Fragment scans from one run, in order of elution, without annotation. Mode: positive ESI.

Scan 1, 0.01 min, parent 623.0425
DOMINANT, 33-100%: 477.9894; 540.0059 | INTERMEDIATE, 8-33%: 393.9710; 413.9781; 415.9715; 455.9869; 475.9949; 541.0049; 558.0175 | MINOR, 0-8%: 289.9435; 311.9500; 331.9553; 351.9602; 457.9828; 478.9875

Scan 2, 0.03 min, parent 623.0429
DOMINANT, 33-100%: 477.9887; 540.0064 | INTERMEDIATE, 8-33%: 351.9615; 393.9717; 413.9771; 415.9748; 455.9861; 475.9939; 541.0096; 558.0159 | MINOR, 0-8%: 289.9427; 331.9565; 457.9818

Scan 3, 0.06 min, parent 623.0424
DOMINANT, 33-100%: 477.9887; 540.0052 | INTERMEDIATE, 8-33%: 331.9546; 393.9709; 413.9774; 415.9732; 455.9863; 475.9934; 541.0107; 558.0161 | MINOR, 0-8%: 269.9378; 291.9399; 311.9463; 351.9635; 395.9619; 457.9849; 478.9857; 559.0175

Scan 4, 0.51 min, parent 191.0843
DOMINANT, 33-100%: 92.0490; 120.0440 | INTERMEDIATE, 8-33%: 65.0387 | MINOR, 0-8%: 93.0534; 121.0464

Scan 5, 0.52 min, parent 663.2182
DOMINANT, 33-100%: 455.1233 | INTERMEDIATE, 8-33%: 247.0388; 265.0498; 283.0602; 456.1273; 473.1342 | MINOR, 0-8%: 120.0437; 284.0646; 383.1026; 401.1138; 437.1140; 457.1295; 474.1401

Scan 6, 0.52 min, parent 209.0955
DOMINANT, 33-100%: 92.0492; 120.0440 | INTERMEDIATE, 8-33%: 65.0385 | MINOR, 0-8%: 93.0523; 110.0596; 121.0473

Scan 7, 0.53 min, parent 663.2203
DOMINANT, 33-100%: 455.1239 | INTERMEDIATE, 8-33%: 247.0396; 265.0494; 283.0599; 456.1275; 473.1350 | MINOR, 0-8%: 120.0440; 284.0626; 383.1027; 401.1115; 437.1140; 457.1274; 474.1364

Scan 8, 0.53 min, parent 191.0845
DOMINANT, 33-100%: 92.0491; 120.0441 | INTERMEDIATE, 8-33%: 65.0389 | MINOR, 0-8%: 110.0596

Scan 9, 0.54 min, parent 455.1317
DOMINANT, 33-100%: 120.0440; 247.0389; 265.0490; 283.0602 | INTERMEDIATE, 8-33%: 175.0182; 193.0271; 211.0388; 229.0490 | MINOR, 0-8%: 266.0536; 284.0603; 301.0723

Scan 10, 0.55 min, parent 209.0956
DOMINANT, 33-100%: 92.0492; 120.0441 | INTERMEDIATE, 8-33%: 65.0386 | MINOR, 0-8%: 93.0525; 110.0599; 121.0473

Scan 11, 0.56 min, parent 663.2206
DOMINANT, 33-100%: 455.1237 | INTERMEDIATE, 8-33%: 247.0386; 265.0496; 283.0601; 456.1272; 473.1342 | MINOR, 0-8%: 120.0443; 266.0527; 284.0643; 383.1025; 401.1129; 437.1156; 457.1266; 474.1382

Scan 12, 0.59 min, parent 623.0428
DOMINANT, 33-100%: 540.0059 | INTERMEDIATE, 8-33%: 331.9529; 393.9703; 413.9753; 415.9729; 455.9902; 475.9944; 477.9900; 541.0074; 558.0178 | MINOR, 0-8%: 289.9429; 333.9478; 351.9600; 353.9525; 559.0208

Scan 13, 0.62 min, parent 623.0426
DOMINANT, 33-100%: 477.9874; 540.0043; 558.0181 | INTERMEDIATE, 8-33%: 331.9535; 393.9687; 413.9761; 415.9727; 455.9889; 475.9933; 541.0137 | MINOR, 0-8%: 269.9351; 287.9455; 289.9401; 351.9592; 353.9545; 478.9855

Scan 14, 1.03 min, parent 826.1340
DOMINANT, 33-100%: 622.0295 | INTERMEDIATE, 8-33%: 188.0709; 205.0997; 623.0303 | MINOR, 0-8%: 146.0607; 189.0734; 206.1002; 624.0211

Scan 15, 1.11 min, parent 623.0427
DOMINANT, 33-100%: 477.9915; 540.0062; 558.0152 | INTERMEDIATE, 8-33%: 393.9691; 413.9775; 415.9731; 455.9881; 475.9931 | MINOR, 0-8%: 287.9470; 331.9500; 541.0073

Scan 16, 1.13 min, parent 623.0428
DOMINANT, 33-100%: 477.9897; 540.0064 | INTERMEDIATE, 8-33%: 331.9576; 393.9703; 415.9724; 455.9888; 475.9947; 541.0101; 558.0187 | MINOR, 0-8%: 289.9415; 290.9262; 291.9398; 329.9568; 333.9520; 351.9630; 413.9792; 457.9812; 559.0220

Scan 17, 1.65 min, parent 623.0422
DOMINANT, 33-100%: 477.9890; 540.0050 | INTERMEDIATE, 8-33%: 331.9534; 393.9695; 413.9777; 415.9724; 455.9874; 475.9931; 541.0119; 558.0164 | MINOR, 0-8%: 351.9596; 395.9672; 559.0221

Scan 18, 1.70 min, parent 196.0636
DOMINANT, 33-100%: 80.0497; 108.0433; 136.0391 | MINOR, 0-8%: 68.0478; 74.9315; 92.0471; 93.0572; 94.0292; 109.0474; 111.0441; 120.9406; 135.0439; 145.9950; 178.0472

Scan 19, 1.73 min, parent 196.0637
DOMINANT, 33-100%: 80.0490; 108.0440; 136.0393 | INTERMEDIATE, 8-33%: 109.0479 | MINOR, 0-8%: 65.0385; 81.0342; 81.0530; 107.0456; 109.0285; 110.0590; 178.0509

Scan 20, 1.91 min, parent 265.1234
DOMINANT, 33-100%: 176.0696 | INTERMEDIATE, 8-33%: 103.0553; 120.0804; 148.0841; 177.0698 | MINOR, 0-8%: 91.0546; 120.0458; 121.0838

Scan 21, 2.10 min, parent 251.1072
DOMINANT, 33-100%: 120.0440 | INTERMEDIATE, 8-33%: 92.0501; 121.0280; 162.0545 | MINOR, 0-8%: 65.0386; 84.9602; 110.0620; 121.0470; 158.9227; 198.9292

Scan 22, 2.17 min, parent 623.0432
DOMINANT, 33-100%: 540.0065 | INTERMEDIATE, 8-33%: 393.9707; 413.9778; 415.9742; 455.9881; 475.9938; 477.9908; 541.0065; 558.0149 | MINOR, 0-8%: 125.9902; 331.9529; 351.9617; 353.9551; 411.9815; 457.9865; 478.9864; 559.0195

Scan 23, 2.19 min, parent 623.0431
DOMINANT, 33-100%: 477.9864; 540.0059 | INTERMEDIATE, 8-33%: 393.9683; 413.9768; 415.9715; 455.9883; 475.9939; 541.0114; 558.0186 | MINOR, 0-8%: 269.9373; 331.9546; 351.9601; 457.9836; 478.9893

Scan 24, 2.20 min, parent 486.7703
DOMINANT, 33-100%: 127.0867; 155.0815 | INTERMEDIATE, 8-33%: 70.0642; 126.0551; 128.0893; 245.1122; 252.1353; 312.6727; 380.2390; 409.7256; 477.2866 | MINOR, 0-8%: 167.1195; 224.1449; 234.1292; 361.2084; 381.2434; 382.2414; 485.1144

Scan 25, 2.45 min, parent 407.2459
DOMINANT, 33-100%: 86.0970; 164.1078; 196.1329; 212.1280; 230.1384; 323.1973 | INTERMEDIATE, 8-33%: 70.0670; 98.0958; 128.1068; 138.0511; 155.1230; 161.0716; 168.1022; 186.1085; 194.1185; 197.1359; 210.1105; 213.1344; 231.1388; 248.1497; 277.1910; 324.1919; 325.2110; 353.2081; 371.2143; 372.2221 | MINOR, 0-8%: 84.0445; 93.0331; 112.0398; 129.1020; 135.0801; 143.0568; 144.0647; 175.0822; 182.1172; 250.1524

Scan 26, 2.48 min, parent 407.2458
DOMINANT, 33-100%: 164.1059; 212.1270; 230.1396; 323.1954 | INTERMEDIATE, 8-33%: 81.0326; 86.0972; 99.0436; 122.0588; 140.1087; 156.0656; 168.0993; 186.1128; 194.1173; 196.1315; 197.1340; 210.1133; 231.1422; 277.1898; 324.1976; 371.2156 | MINOR, 0-8%: 108.0430; 112.0381; 128.1061; 135.0812; 138.0559; 166.1228; 170.1184; 176.1058; 211.1178; 213.1310; 245.1908; 255.1661; 258.1350; 325.2074; 353.2085; 372.2206

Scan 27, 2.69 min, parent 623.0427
DOMINANT, 33-100%: 477.9900; 540.0054; 558.0168 | INTERMEDIATE, 8-33%: 393.9711; 413.9774; 415.9728; 455.9880; 475.9951; 541.0073 | MINOR, 0-8%: 125.9904; 291.9371; 331.9537; 333.9490; 351.9637; 391.9763; 457.9828

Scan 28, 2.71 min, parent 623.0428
DOMINANT, 33-100%: 477.9874; 540.0052 | INTERMEDIATE, 8-33%: 393.9705; 415.9707; 455.9889; 475.9942; 541.0063; 558.0135 | MINOR, 0-8%: 331.9554; 351.9648; 413.9783; 457.9833; 478.9859

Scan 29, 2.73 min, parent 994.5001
DOMINANT, 33-100%: 371.1926 | INTERMEDIATE, 8-33%: 294.1837; 372.2030; 373.1927; 624.3004; 664.3663; 665.3702 | MINOR, 0-8%: 195.1137; 796.5506

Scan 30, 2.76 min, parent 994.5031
DOMINANT, 33-100%: 371.1922; 664.3644 | INTERMEDIATE, 8-33%: 294.1792; 372.1955; 624.3004; 625.3090; 665.3714 | MINOR, 0-8%: 212.1351; 295.1867; 373.1991; 567.3162; 596.2986; 666.3530; 792.4366

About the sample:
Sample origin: Homo sapiens
Mass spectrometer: maXis
Preparation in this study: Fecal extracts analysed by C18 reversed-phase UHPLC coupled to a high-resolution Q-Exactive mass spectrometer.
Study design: Untargeted metabolomics of human fecal samples from people with inflammatory bowel disease (Crohn's disease, ulcerative colitis) and healthy people, to relate metabolite profiles to disease group and severity. Runs include extraction blanks, no-injection blanks and standard mixes.
Material: feces
Clinical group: inflammatory bowel disease
Study: IBD Severity Part 2 Human Samples
Accession: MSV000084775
